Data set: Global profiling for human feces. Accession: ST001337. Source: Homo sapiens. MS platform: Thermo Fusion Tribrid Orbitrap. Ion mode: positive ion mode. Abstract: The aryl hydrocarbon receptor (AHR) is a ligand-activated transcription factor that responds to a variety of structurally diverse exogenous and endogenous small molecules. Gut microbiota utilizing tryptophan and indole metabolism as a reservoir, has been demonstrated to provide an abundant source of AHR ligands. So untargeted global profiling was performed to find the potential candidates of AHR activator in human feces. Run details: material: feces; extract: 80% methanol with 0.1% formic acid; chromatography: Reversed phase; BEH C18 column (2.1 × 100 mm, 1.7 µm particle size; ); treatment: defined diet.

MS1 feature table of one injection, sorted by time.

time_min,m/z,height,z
1.99,280.2021,4.4e5,-
1.99,252.1344,2.4e5,-
1.99,206.0925,2.1e5,-
1.99,275.1603,1.9e5,-
1.99,134.0967,1.9e5,-
1.99,290.1389,1.5e5,-
1.99,268.1544,1.3e5,-
1.99,115.5207,8.2e4,-
2.01,214.1188,1.0e6,-
2.01,172.1334,6.2e5,-
2.01,197.0922,5.9e5,-
2.01,238.0936,5.1e5,-
2.01,237.1599,2.9e5,-
2.01,234.0761,1.2e5,-
2.03,261.0906,4.0e5,-
2.03,273.1447,3.8e5,-
2.03,243.0801,2.3e5,-
2.03,284.1494,1.9e5,-
2.03,284.1607,1.5e5,-
2.03,97.9691,1.2e5,-
2.03,177.0548,1.1e5,-
2.05,203.1393,1.3e6,-
2.05,217.1913,3.4e5,-
2.05,259.0816,1.0e5,-
2.07,182.0926,1.3e6,-
2.07,181.0974,1.2e6,-
2.07,189.1236,6.2e5,-
2.07,247.1080,5.8e5,-
2.07,160.1334,5.6e5,-
2.07,250.1075,5.2e5,-
2.07,236.1501,5.2e5,-
2.07,151.1232,3.4e5,-
2.07,259.1655,3.2e5,-
2.07,218.0814,3.0e5,-
2.07,219.0865,2.6e5,-
2.07,143.0341,2.5e5,-
2.07,293.1134,2.3e5,-
2.07,246.0375,2.0e5,-
2.07,231.1341,1.7e5,-
2.07,296.1494,1.5e5,-
2.07,207.0766,1.2e5,-
2.07,79.0182,1.2e5,-
2.07,327.1551,9.7e4,-
2.07,211.0715,9.6e4,-
2.09,168.0657,7.3e5,-
2.09,190.1076,6.5e5,-
2.09,281.1498,4.9e5,-
2.09,312.1444,3.9e5,-
2.09,185.1286,3.7e5,-
2.09,210.0763,2.9e5,-
2.09,414.2027,2.7e5,-
2.09,186.0916,2.5e5,-
2.09,345.2499,2.5e5,-
2.09,203.1181,2.4e5,-
2.09,392.1456,1.7e5,-
2.09,303.1553,1.5e5,-
2.09,271.1654,1.2e5,-
2.09,163.0868,1.1e5,-
2.09,286.1400,1.1e5,-
2.09,260.1283,9.7e4,-
2.11,180.1021,1.4e6,-
2.11,129.0548,1.2e6,-
2.11,173.0810,6.1e5,-
2.11,178.0726,5.1e5,-
2.11,245.1498,4.1e5,-
2.11,248.0919,4.0e5,-
2.11,204.1233,3.9e5,-
2.11,192.0327,3.8e5,-
2.11,294.1815,3.2e5,-
2.11,180.1385,2.4e5,-
2.11,294.1338,2.1e5,-
2.11,161.0810,1.5e5,-
2.11,238.0712,1.5e5,-
2.11,293.1499,1.2e5,-
2.13,335.1314,9.5e5,1
2.13,277.1284,8.7e5,-
2.13,176.0520,7.8e5,-
2.13,136.1123,6.6e5,-
2.13,201.0759,4.8e5,-
2.13,213.0871,4.8e5,-
2.13,259.1178,4.6e5,-
2.13,279.1342,4.3e5,-
2.13,248.1283,4.0e5,-
2.13,184.1082,3.4e5,-
2.13,266.1389,3.0e5,-
2.13,226.0712,2.8e5,-
2.13,234.1126,2.5e5,-
2.13,220.1181,2.3e5,-
2.13,315.1552,2.0e5,-
2.13,295.1654,2.0e5,-
2.13,351.1053,1.9e5,-
2.13,258.1450,1.3e5,-
2.13,241.1072,1.2e5,-
2.13,122.0967,1.2e5,-
2.13,263.1393,1.2e5,-
2.13,202.0711,1.1e5,-
2.13,339.1552,1.0e5,-
2.13,323.1239,9.1e4,-
2.13,219.1129,8.1e4,-
2.15,147.0476,4.7e5,-
2.15,314.1811,3.9e5,-
2.15,346.1973,2.7e5,-
2.15,279.1704,2.1e5,-
2.15,296.1706,1.9e5,-
2.15,247.0813,1.8e5,-
2.15,216.1020,1.7e5,-
2.15,144.0738,1.7e5,-
2.15,151.0391,1.6e5,-
2.15,310.1761,1.1e5,-
2.17,322.1762,5.9e5,-
2.17,223.0635,4.7e5,-
2.17,271.0812,4.1e5,-
2.17,151.0616,3.5e5,-
2.17,266.1863,2.7e5,-
2.17,389.2031,1.4e5,-
2.17,238.1186,1.4e5,-
2.17,267.1277,1.0e5,-
2.17,199.0603,8.4e4,-
2.18,206.0846,1.3e6,-
2.18,140.0933,1.1e6,-
2.18,251.1027,5.7e5,-
2.18,431.1596,2.3e5,-
2.18,276.0866,1.7e5,-
2.18,156.0769,1.2e5,-
2.18,149.0711,1.2e5,-
2.18,285.1082,8.3e4,-
2.20,224.0555,3.2e5,-
2.20,242.0659,3.1e5,-
2.20,238.1438,2.7e5,-
2.20,321.1446,1.6e5,-
2.20,100.0776,1.4e5,-
2.20,165.1024,1.3e5,-
2.22,278.0885,9.2e5,-
2.22,148.1122,3.5e5,-
2.22,134.0966,3.2e5,-
2.22,200.1070,2.6e5,-
2.22,322.1874,2.5e5,-
2.22,162.0914,2.0e5,-
2.22,399.1763,2.0e5,-
2.22,281.1133,2.0e5,-
2.22,240.1594,1.9e5,-
2.22,260.0765,1.8e5,-
2.22,177.0660,1.7e5,-
2.22,163.1231,1.6e5,-
2.22,228.1343,1.3e5,-
2.22,256.1769,1.1e5,-
2.22,297.1552,1.1e5,-
2.22,282.0974,1.0e5,-
2.22,172.0605,9.1e4,-
2.22,134.0813,8.0e4,-
2.24,222.1125,9.2e5,-
2.24,267.1340,5.6e5,-
2.24,247.1288,1.8e5,-
2.24,178.0500,1.2e5,-
2.24,266.1500,1.1e5,-
2.24,207.0652,1.1e5,-
2.24,299.1238,8.7e4,-
2.26,253.1183,6.3e5,-
2.26,385.1969,2.5e5,-
2.26,290.1023,2.4e5,-
2.26,272.1241,2.3e5,-
2.26,157.0497,2.2e5,-
2.26,254.1136,1.8e5,-
2.26,228.1595,1.5e5,-
2.26,216.0656,1.5e5,-
2.26,211.0602,1.0e5,-
2.28,237.0870,7.5e5,-
2.28,209.1285,5.8e5,-
2.28,193.0972,4.6e5,-
2.28,218.1177,4.0e5,-
2.28,154.0462,3.3e5,-
2.28,230.6419,2.8e5,-
2.28,138.0188,2.1e5,-
2.28,112.1123,1.3e5,-
2.28,229.0707,1.2e5,-
2.28,313.1394,1.1e5,-
2.28,263.1391,8.7e4,-
2.28,179.1181,8.3e4,-
2.30,260.0918,9.4e5,1
2.30,139.0755,8.6e5,-
2.30,222.0762,8.4e5,-
2.30,195.1129,5.9e5,-
2.30,223.1078,5.3e5,-
2.30,256.0816,4.4e5,-
2.30,287.1602,3.5e5,-
2.30,196.0605,2.8e5,-
2.30,154.0540,1.9e5,-
2.30,273.1810,1.8e5,-
2.30,225.0870,1.3e5,-
2.30,153.1024,9.9e4,-
2.32,154.1228,9.4e5,1
2.32,209.0922,7.6e5,-
2.32,198.0762,6.5e5,-
2.32,318.1436,4.9e5,-
2.32,261.1235,4.7e5,-
2.32,257.1133,3.9e5,-
2.32,253.1547,2.9e5,-
2.32,202.0864,2.1e5,-
2.32,276.1078,1.9e5,-
2.32,289.1759,1.8e5,-
